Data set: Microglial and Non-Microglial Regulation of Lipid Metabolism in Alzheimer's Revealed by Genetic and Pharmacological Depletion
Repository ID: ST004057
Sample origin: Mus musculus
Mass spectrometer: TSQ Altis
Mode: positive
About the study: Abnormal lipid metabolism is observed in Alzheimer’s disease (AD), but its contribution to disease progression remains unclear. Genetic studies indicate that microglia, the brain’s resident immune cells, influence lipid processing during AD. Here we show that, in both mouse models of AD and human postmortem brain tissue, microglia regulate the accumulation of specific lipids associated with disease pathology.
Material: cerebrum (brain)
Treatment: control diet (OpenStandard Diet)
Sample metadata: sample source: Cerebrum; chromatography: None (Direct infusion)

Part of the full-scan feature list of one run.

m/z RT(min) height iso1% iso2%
989.8 6.44 3.4e5 - -
928.8 6.44 3.0e5 - -
856.9 6.44 2.9e5 - -
874.3 6.44 2.4e5 - -
876.5 6.44 2.3e5 - -
691.6 6.45 2.5e5 - -
939.0 6.45 2.5e5 - -
882.9 6.45 2.4e5 - -
983.0 6.45 2.3e5 - -
896.3 6.45 2.2e5 - -
611.1 6.47 5.2e5 - -
963.7 6.47 4.8e5 - -
611.7 6.47 3.4e5 - -
968.0 6.47 2.8e5 - -
825.2 6.47 2.5e5 - -
933.4 6.47 2.4e5 - -
657.3 6.47 2.4e5 - -
960.7 6.47 2.2e5 - -
952.0 6.47 2.1e5 - -
894.8 6.47 2.0e5 - -
973.8 6.48 2.7e5 - -
727.8 6.48 2.7e5 - -
877.4 6.48 2.4e5 - -
977.2 6.48 2.2e5 - -
979.3 6.48 2.1e5 - -
865.0 6.48 2.0e5 - -
703.1 6.48 2.0e5 - -
729.3 6.49 4.3e5 - -
728.4 6.49 4.3e5 - -
641.6 6.49 4.1e5 - -
641.1 6.49 3.6e5 - -
642.4 6.49 2.9e5 - -
867.1 6.49 2.4e5 - -
996.0 6.49 2.4e5 - -
729.6 6.51 7.1e5 - -
823.6 6.51 6.3e5 - -
912.8 6.51 6.2e5 - -
885.8 6.51 3.8e5 - -
733.5 6.51 3.6e5 - -
887.6 6.51 2.9e5 - -
643.1 6.51 2.9e5 - -
728.7 6.51 2.6e5 - -
979.8 6.51 2.2e5 - -
967.2 6.51 2.2e5 - -
952.5 6.51 2.2e5 - -
907.2 6.51 2.1e5 - -
998.4 6.51 2.1e5 - -
879.1 6.51 2.0e5 - -
922.2 6.52 4.8e5 - -
903.7 6.52 2.9e5 - -
917.4 6.52 2.2e5 - -
663.5 6.53 6.3e5 - -
964.2 6.53 3.6e5 - -
844.4 6.53 3.2e5 - -
824.0 6.53 2.8e5 - -
972.2 6.53 2.6e5 - -
862.2 6.53 2.4e5 - -
957.0 6.53 2.2e5 - -
658.7 6.53 2.1e5 - -
908.1 6.53 1.9e5 - -
689.8 6.55 4.3e5 - -
674.9 6.55 3.7e5 - -
922.5 6.55 3.5e5 - -
992.6 6.55 2.8e5 - -
667.4 6.55 2.6e5 - -
925.3 6.55 2.3e5 - -
940.9 6.56 2.8e5 - -
959.3 6.56 2.5e5 - -
720.1 6.56 2.2e5 - -
827.1 6.56 2.2e5 - -
668.9 6.57 2.8e5 - -
920.3 6.57 2.6e5 - -
885.4 6.57 2.5e5 - -
926.9 6.57 2.3e5 - -
721.1 6.57 2.0e5 - -
886.1 6.59 2.6e5 - -
894.2 6.59 2.2e5 - -
633.5 6.60 8.8e5 - -
931.6 6.60 6.5e5 - -
993.6 6.61 3.5e5 81 -
918.2 6.61 2.3e5 - -
973.5 6.61 2.1e5 - -
981.0 6.61 2.0e5 - -
719.4 6.63 3.2e5 - -
961.4 6.63 2.4e5 91 -
939.4 6.63 2.4e5 - -
955.3 6.63 2.3e5 - -
957.5 6.63 2.1e5 - -
714.0 6.63 2.0e5 - -
723.3 6.64 8.5e5 - -
646.9 6.64 3.2e5 - -
911.0 6.64 3.0e5 - -
677.3 6.64 2.7e5 68 -
924.4 6.64 2.3e5 - -
950.1 6.64 2.3e5 - -
960.3 6.64 2.1e5 - -
968.4 6.64 1.9e5 - -
906.6 6.65 3.5e5 - -
907.7 6.65 3.3e5 - -
851.0 6.65 3.3e5 - -
867.5 6.65 2.9e5 - -
884.8 6.65 2.7e5 - -
871.1 6.65 2.7e5 - -
940.1 6.65 2.4e5 - -
975.1 6.65 2.4e5 - -
618.9 6.65 2.1e5 - -
994.0 6.65 2.0e5 - -
980.7 6.65 1.9e5 - -
991.7 6.67 4.2e5 - -
902.4 6.67 3.4e5 - -
903.1 6.67 2.7e5 - -
685.8 6.67 2.6e5 - -
928.3 6.67 2.3e5 - -
958.4 6.67 1.9e5 - -
900.8 6.68 6.9e5 - -
706.5 6.69 5.7e5 - -
893.0 6.69 4.3e5 - -
892.4 6.69 3.3e5 - -
630.5 6.71 8.0e5 - -
674.5 6.71 5.2e5 - -
951.0 6.71 2.6e5 - -
964.8 6.71 2.2e5 - -
831.0 6.72 2.3e5 - -
930.1 6.73 3.2e5 - -
916.9 6.75 2.5e5 - -
879.0 6.75 1.9e5 - -
621.6 6.76 4.5e5 - -
718.3 6.76 3.3e5 - -
686.3 6.76 2.1e5 - -
920.0 6.76 2.0e5 - -
989.2 6.77 3.0e5 - -
675.8 6.77 3.0e5 - -
989.9 6.77 2.7e5 - -
688.9 6.79 2.9e5 - -
902.4 6.79 2.1e5 - -
674.0 6.80 4.0e5 - -
975.5 6.80 3.9e5 - -
924.8 6.80 2.3e5 - -
918.9 6.80 2.1e5 - -
836.9 6.81 3.4e5 - -
628.6 6.81 2.2e5 - -
956.3 6.81 2.0e5 - -
955.5 6.81 2.0e5 - -
914.1 6.83 4.3e5 - -
919.5 6.83 3.2e5 - -
860.0 6.83 2.0e5 - -
909.2 6.84 3.2e5 - -
858.0 6.85 3.8e5 - -
623.1 6.85 3.4e5 - -
942.2 6.87 3.3e5 - -
934.3 6.87 2.5e5 - -
911.5 6.87 2.4e5 - -
966.9 6.87 2.3e5 - -
723.3 6.88 7.9e5 - -
635.0 6.88 2.3e5 - -
659.0 6.88 2.0e5 - -
616.5 6.89 7.4e5 - -
974.1 6.89 2.3e5 - -
867.9 6.91 2.2e5 - -
612.4 6.97 2.9e5 - -
